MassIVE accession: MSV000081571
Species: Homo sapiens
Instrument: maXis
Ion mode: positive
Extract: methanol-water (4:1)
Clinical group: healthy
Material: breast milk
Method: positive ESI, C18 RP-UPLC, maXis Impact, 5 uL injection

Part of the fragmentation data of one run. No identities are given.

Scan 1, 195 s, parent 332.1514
m/e,Rel. Int.
149.060,100
105.035,21
150.062,17
313.203,11
194.990,9
205.951,7
209.917,7
202.977,7
185.960,7
181.039,6
215.025,6
105.054,6
179.071,6
236.881,6
255.957,6
260.932,6
181.018,6
194.929,6
205.870,6
250.939,6
122.029,5
131.001,5

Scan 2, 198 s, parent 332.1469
m/e,Rel. Int.
149.060,100
105.033,27
150.063,20
215.021,12
233.932,8
224.040,7
312.213,7
151.064,6
149.089,6
212.071,5
298.053,5
254.089,5
275.119,5
179.008,5
190.999,5
214.928,5
295.902,5
195.011,5
237.102,5
279.903,5
247.116,4
313.203,4

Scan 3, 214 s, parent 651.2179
m/e,Rel. Int.
337.104,100
338.107,42
339.130,15
186.056,9
240.131,9
168.115,8
129.103,7
361.444,7
261.130,7
251.121,7
543.007,7
243.134,6
449.947,6
471.158,6
281.006,6
158.957,6
341.267,6
622.061,6
557.351,6
306.962,5
452.841,5
321.699,5

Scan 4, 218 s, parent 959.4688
m/e,Rel. Int.
286.176,100
183.150,23
211.142,20
287.181,19
858.404,10
385.245,9
189.124,8
184.154,6
212.149,6
729.353,6
858.942,5
622.027,4
379.198,3
217.088,3
805.117,3
887.911,3
805.361,3
337.109,3
955.764,3
203.105,3
557.256,3
911.921,3

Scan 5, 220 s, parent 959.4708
m/e,Rel. Int.
286.175,100
211.144,30
189.120,16
287.172,15
337.103,12
622.026,11
831.198,9
520.999,8
720.313,8
802.414,8
734.562,8
183.152,8
754.360,7
612.989,7
452.282,7
755.794,7
503.288,7
606.590,7
274.095,7
635.629,7
859.947,7
714.804,7

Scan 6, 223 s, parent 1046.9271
m/e,Rel. Int.
286.175,100
211.143,17
183.152,10
686.416,8
157.135,6
385.301,6
762.901,6
481.226,5
385.240,5
644.020,5
862.900,5
184.160,5
129.100,5
990.903,5
1010.508,5
990.287,4
990.483,4
733.359,4
986.049,4
287.182,4
544.787,4
875.653,4

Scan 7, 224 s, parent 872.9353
m/e,Rel. Int.
286.177,100
183.149,34
157.137,34
287.180,25
211.145,20
189.126,17
385.244,14
244.091,11
687.298,10
428.216,9
715.404,9
113.075,9
240.129,7
622.017,7
357.179,7
373.188,7
820.869,7
821.134,7
455.393,7
751.117,7
212.151,7
672.945,6

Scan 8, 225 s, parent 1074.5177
m/e,Rel. Int.
286.176,100
183.151,16
211.145,14
337.108,13
979.815,10
940.423,8
624.771,6
173.080,5
697.854,5
869.701,5
258.111,5
665.555,5
652.301,5
973.797,5
845.724,5
420.881,5
764.371,5
819.083,5
846.697,5
664.410,4
737.266,4
751.165,4

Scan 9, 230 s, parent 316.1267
m/e,Rel. Int.
149.059,100
105.034,61
150.064,18
157.078,15
108.044,10
174.055,9
109.050,9
156.074,8
314.088,7
159.080,7
173.065,6
155.064,6
110.062,6
158.080,5
227.073,5
248.105,5
139.046,5
257.145,5
93.053,5
161.010,5
105.056,5
154.067,5

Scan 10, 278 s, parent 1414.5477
m/e,Rel. Int.
183.148,100
211.142,94
310.212,93
1414.543,67
213.160,56
453.246,45
552.313,40
354.179,37
226.116,33
423.299,32
185.162,27
395.305,27
1361.535,24
311.211,24
862.476,18
553.316,18
1143.665,17
325.187,17
424.300,17
893.512,16
110.072,15
784.940,15

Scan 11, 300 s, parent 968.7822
m/e,Rel. Int.
226.120,100
211.143,52
436.258,24
169.133,24
183.149,24
115.085,23
511.291,21
440.258,20
323.170,18
624.366,17
354.174,15
365.206,14
325.236,14
408.256,13
129.103,13
598.296,13
507.220,13
217.081,12
120.079,12
230.105,12
829.444,12
212.107,11

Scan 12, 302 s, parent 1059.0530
m/e,Rel. Int.
226.118,100
183.148,51
211.143,42
129.101,26
436.251,24
101.070,23
327.165,21
198.126,19
257.124,18
226.155,17
323.172,17
507.221,17
729.408,16
354.174,16
197.129,15
946.529,15
624.360,15
862.482,14
511.288,14
245.124,13
598.296,12
315.171,12

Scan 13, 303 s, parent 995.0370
m/e,Rel. Int.
226.120,100
183.149,43
211.144,39
136.075,21
323.173,21
410.236,20
453.242,18
198.122,17
436.256,17
325.189,16
120.079,15
340.162,14
212.142,14
227.113,14
327.164,13
245.130,13
309.155,12
354.176,12
624.373,12
470.239,12
598.307,12
716.353,11

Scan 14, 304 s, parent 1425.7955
m/e,Rel. Int.
226.119,100
436.255,58
624.372,30
183.148,28
511.287,24
211.143,22
493.275,21
437.256,19
327.164,19
1016.066,18
408.261,17
1060.619,16
470.242,16
323.172,15
598.301,15
1059.610,15
342.186,14
640.372,13
487.264,12
1190.661,11
129.105,11
245.131,11

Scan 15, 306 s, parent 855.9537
m/e,Rel. Int.
226.118,100
183.148,57
211.143,44
354.174,34
640.385,28
507.223,26
198.125,26
217.132,23
323.170,23
226.152,19
753.446,19
436.252,17
444.237,17
697.371,17
309.152,16
355.178,16
212.141,15
233.126,15
397.222,14
648.442,14
440.249,14
298.171,14

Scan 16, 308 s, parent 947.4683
m/e,Rel. Int.
226.117,100
183.146,54
211.144,52
578.291,31
110.074,27
453.248,27
436.251,24
340.190,23
198.122,23
245.129,22
280.159,22
323.172,21
410.236,20
340.159,19
169.133,17
136.075,17
367.227,17
339.200,17
242.149,15
318.148,15
120.078,15
480.318,15

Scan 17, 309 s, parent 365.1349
m/e,Rel. Int.
237.100,100
219.089,22
238.104,12
255.111,12
183.068,7
241.103,5
239.102,5
276.979,4
206.898,4
344.022,4
365.136,4
283.117,3
150.064,3
345.217,3
291.009,3
201.077,3
84.984,3
303.057,3
165.014,3
232.020,3
131.001,3
346.999,3

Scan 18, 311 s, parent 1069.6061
m/e,Rel. Int.
226.119,100
183.148,68
436.258,36
211.142,31
640.374,25
327.171,25
511.284,24
227.120,21
640.882,20
624.371,19
323.171,18
955.793,17
1060.610,17
507.232,16
101.071,16
473.765,16
325.183,16
598.301,15
893.495,15
212.141,15
955.535,15
470.248,14

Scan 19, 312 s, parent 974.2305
m/e,Rel. Int.
226.118,100
183.148,70
203.122,60
211.142,54
155.118,38
436.252,36
624.375,33
198.119,32
729.412,25
836.515,24
507.219,24
169.133,24
408.258,23
354.173,23
242.185,22
484.252,19
323.169,19
261.130,18
325.186,18
697.369,17
231.116,17
205.116,17

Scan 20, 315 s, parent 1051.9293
m/e,Rel. Int.
226.118,100
183.147,55
203.122,54
323.170,45
211.144,43
598.306,37
624.363,36
862.476,35
309.150,34
436.255,34
197.128,33
327.164,29
697.361,27
155.118,26
437.260,26
354.182,25
169.131,24
453.248,23
452.286,21
110.071,20
339.195,20
625.369,20

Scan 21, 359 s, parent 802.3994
m/e,Rel. Int.
556.304,100
337.275,58
538.289,23
152.068,22
338.279,18
557.302,17
188.088,17
140.072,15
586.314,14
539.291,11
250.051,9
587.312,8
604.324,8
220.036,7
802.391,7
622.024,7
278.038,7
539.322,7
230.945,6
767.377,6
558.316,6
664.544,6

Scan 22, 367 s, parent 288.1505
m/e,Rel. Int.
265.131,100
247.122,41
229.111,17
211.099,10
266.135,9
284.150,7
248.125,6
267.132,4
96.988,4
283.142,4
153.023,3
230.925,3
249.164,3
265.219,3
230.125,3
183.013,3
201.016,3
195.124,3
133.001,3
168.092,3
263.087,3
137.027,3

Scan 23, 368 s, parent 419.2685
m/e,Rel. Int.
265.131,100
247.122,60
229.111,25
283.145,17
211.098,15
248.124,6
266.135,5
337.204,4
215.020,4
283.180,4
249.121,3
284.150,3
401.257,3
284.040,2
84.961,2
285.161,2
267.134,2
91.056,2
247.079,2
282.891,2

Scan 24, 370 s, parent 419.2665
m/e,Rel. Int.
265.133,100
247.121,92
229.110,32
283.141,21
266.133,19
249.128,9
267.136,9
248.120,8
279.935,7
173.082,7
419.265,7
375.674,6
232.129,6
357.148,6
303.048,6
182.056,6
286.952,6
307.204,6
109.054,6
230.115,6
258.040,6
198.971,5

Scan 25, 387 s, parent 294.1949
m/e,Rel. Int.
275.153,100
167.023,35
149.012,30
131.002,27
257.143,25
239.132,18
223.049,14
276.154,12
95.084,9
112.989,8
185.036,6
84.963,5
151.019,5
112.031,4
282.064,4
153.005,4
100.996,3
171.009,3
258.148,3
85.068,3
238.088,3
250.947,3

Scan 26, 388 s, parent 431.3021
m/e,Rel. Int.
223.049,100
349.189,86
275.153,85
331.178,72
167.022,56
131.001,45
149.012,45
293.164,43
294.192,37
203.110,34
257.142,27
257.211,27
183.171,20
112.027,20
294.693,16
311.172,13
350.195,11
276.154,10
367.189,10
332.180,9
224.058,9
225.058,8

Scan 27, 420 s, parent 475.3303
m/e,Rel. Int.
275.153,100
293.161,39
257.140,20
276.155,12
239.133,9
311.168,5
240.137,5
294.164,4
291.120,4
457.325,4
278.151,3
318.980,3
273.035,2
235.106,2
439.303,2
341.203,2
123.041,2
353.000,2
171.032,2
279.145,2

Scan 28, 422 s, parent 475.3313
m/e,Rel. Int.
275.152,100
293.162,39
239.131,16
257.140,16
276.154,15
294.166,11
311.177,9
295.170,5
318.988,4
320.182,4
275.073,3
419.187,3
105.039,3
167.023,3
439.309,3
212.983,3
346.027,3
475.327,3
163.027,3
277.151,3
337.277,3
220.994,3

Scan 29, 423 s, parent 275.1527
m/e,Rel. Int.
275.153,100
239.133,27
257.140,24
240.133,5
258.139,4
170.099,3
110.972,3
225.114,3
222.852,3
231.085,3
211.081,2
224.159,2
147.000,2
269.073,2
175.026,2
143.983,2
241.116,2
127.005,2
142.002,2
145.073,2
239.023,2
141.020,2

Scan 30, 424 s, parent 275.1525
m/e,Rel. Int.
275.152,100
239.130,23
257.144,22
258.144,8
240.137,5
146.998,4
257.289,4
257.100,4
163.022,4
84.961,3
187.065,3
193.095,3
179.061,3
233.097,3
97.100,2
157.099,2
229.114,2
261.142,2
133.099,2
190.058,2
179.089,2
219.079,2

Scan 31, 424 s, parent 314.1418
m/e,Rel. Int.
275.152,100
293.161,50
105.033,46
149.059,45
257.141,24
276.151,16
258.151,15
311.178,12
276.178,11
106.041,11
117.072,10
213.027,10
291.129,10
187.028,8
239.035,8
309.131,8
189.004,8
176.023,8
151.017,7
251.078,7
151.123,7
270.886,7

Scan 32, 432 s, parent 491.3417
m/e,Rel. Int.
301.169,100
283.159,54
265.148,18
302.171,11
284.161,10
266.152,4

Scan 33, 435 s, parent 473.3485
m/e,Rel. Int.
303.183,100
223.048,97
359.212,61
322.226,52
377.221,51
217.128,36
167.024,32
149.010,32
285.174,30
267.164,29
322.726,28
321.195,26
304.188,21
112.027,16
131.001,15
360.212,13
341.202,11
95.085,8
211.202,8
285.243,8
378.224,7
109.103,6

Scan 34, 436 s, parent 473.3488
m/e,Rel. Int.
303.183,100
359.208,67
223.048,49
217.128,44
377.223,44
285.171,41
321.194,30
322.724,30
167.022,24
322.225,23
149.011,16
473.342,16
131.007,14
360.215,14
341.200,12
95.085,11
112.029,11
267.165,9
322.194,9
185.035,9
224.052,9
304.193,8

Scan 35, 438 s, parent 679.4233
m/e,Rel. Int.
303.183,100
359.208,30
375.251,28
569.405,25
341.199,25
285.170,25
321.193,19
365.134,18
267.165,17
377.219,12
570.409,10
360.212,8
551.397,8
329.199,8
587.417,6
643.335,5
569.542,5
167.020,5
337.105,5
588.418,5
339.226,5
395.191,4

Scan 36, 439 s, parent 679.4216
m/e,Rel. Int.
303.184,100
359.210,22
285.173,16
341.197,15
321.194,15
304.185,11
267.159,11
569.414,10
570.407,8
339.202,6
375.251,6
377.219,6
365.134,6
184.078,6
337.102,5
378.227,5
433.244,5
360.208,5
551.389,4
341.699,4
286.175,4
366.356,3

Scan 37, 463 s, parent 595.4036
m/e,Rel. Int.
335.190,100
317.178,75
336.192,21
318.182,11
301.200,4
337.191,3
353.199,3

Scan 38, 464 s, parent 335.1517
m/e,Rel. Int.
317.181,100
174.992,28
142.998,23
318.183,23
140.982,23
142.978,22
191.009,21
179.018,21
149.013,21
153.989,21
157.010,18
166.993,17
189.004,16
211.012,15
225.041,15
203.008,15
204.985,15
170.992,14
204.032,14
333.148,13
112.987,13
183.043,12

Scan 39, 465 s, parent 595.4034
m/e,Rel. Int.
335.188,100
317.179,65
336.190,13
318.180,7
301.202,3
337.200,3
353.203,3
319.207,3

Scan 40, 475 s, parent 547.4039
m/e,Rel. Int.
329.201,100
311.190,98
293.182,26
330.202,19
312.191,13
294.184,8
313.194,3
140.070,2
331.234,2

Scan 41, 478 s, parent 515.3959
m/e,Rel. Int.
331.217,100
350.259,63
223.049,51
387.242,51
231.142,36
313.206,27
295.195,19
167.022,18
349.226,17
350.760,17
405.256,15
112.026,14
149.013,13
332.220,12
388.247,12
233.140,10
314.210,10
240.148,9
406.263,8
313.261,8
185.040,7
351.264,7

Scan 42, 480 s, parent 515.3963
m/e,Rel. Int.
350.257,100
331.214,97
223.048,85
387.240,61
231.145,38
149.014,38
313.202,36
349.233,33
295.194,32
350.760,30
167.022,24
405.252,23
332.218,22
313.281,22
388.241,18
131.002,15
112.029,11
313.233,11
241.064,9
359.260,9
91.053,8
311.189,8

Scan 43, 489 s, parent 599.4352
m/e,Rel. Int.
337.205,100
319.194,25
338.209,18
355.216,17
356.217,4
320.199,3
339.212,2

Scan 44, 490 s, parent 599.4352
m/e,Rel. Int.
337.206,100
355.216,23
319.194,22
338.209,19
356.215,6
320.196,4
339.207,2

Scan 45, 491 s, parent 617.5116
m/e,Rel. Int.
617.513,100
335.168,88
337.166,51
540.002,34
336.171,29
189.010,22
334.169,19
339.163,18
475.990,18
225.042,15
203.021,14
353.179,14
558.013,13
333.160,13
239.059,13
338.167,11
455.982,11
415.973,10
241.055,10
477.992,9
170.995,9
174.995,9

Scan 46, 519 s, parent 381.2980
m/e,Rel. Int.
189.008,100
174.992,88
170.997,55
185.011,52
199.026,36
191.001,30
381.296,29
140.984,29
203.022,27
195.065,25
169.032,24
145.016,24
213.043,24
132.997,23
171.030,23
181.050,23
130.998,22
116.974,20
149.013,20
153.020,20
337.167,19
151.003,18

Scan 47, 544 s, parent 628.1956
m/e,Rel. Int.
355.070,100
299.065,83
285.011,58
223.065,44
359.031,40
356.069,36
357.062,26
300.061,23
225.041,23
371.101,22
429.093,19
303.021,17
373.090,15
281.050,14
226.044,14
430.081,13
224.066,12
286.002,11
360.032,9
268.986,9
266.996,9
431.083,8

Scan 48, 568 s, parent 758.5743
m/e,Rel. Int.
184.074,100
755.459,4
679.458,3
617.525,3
335.253,3
756.507,3
447.295,2
756.459,2

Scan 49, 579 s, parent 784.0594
m/e,Rel. Int.
184.074,100
185.076,5
679.459,3
447.285,3
621.422,3
505.334,3
186.080,2
233.177,2
643.527,2
563.375,2
125.002,2

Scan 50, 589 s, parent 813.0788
m/e,Rel. Int.
184.073,100
233.175,24
563.377,21
621.413,20
737.507,19
389.249,15
117.092,14
215.138,13
795.550,12
115.074,11
505.341,11
447.294,11
176.134,10
291.219,10
313.203,10
365.115,9
619.395,8
465.333,8
137.109,7
204.161,7
564.374,7
622.418,7

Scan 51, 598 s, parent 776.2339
m/e,Rel. Int.
355.073,100
299.062,54
223.065,50
285.009,39
359.027,38
356.071,28
371.099,22
360.028,21
225.043,19
357.071,19
373.081,16
429.090,16
341.018,14
281.052,14
361.029,12
430.089,11
300.061,10
266.997,10
415.037,9
372.100,8
224.066,8
297.087,8

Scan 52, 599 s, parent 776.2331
m/e,Rel. Int.
355.073,100
299.063,73
223.066,60
359.029,41
356.071,34
371.103,30
285.011,26
429.089,26
357.063,24
225.045,22
373.080,19
281.053,17
360.032,15
167.057,14
372.106,13
303.021,13
286.011,12
297.082,12
301.057,11
341.020,11
430.095,9
431.090,9
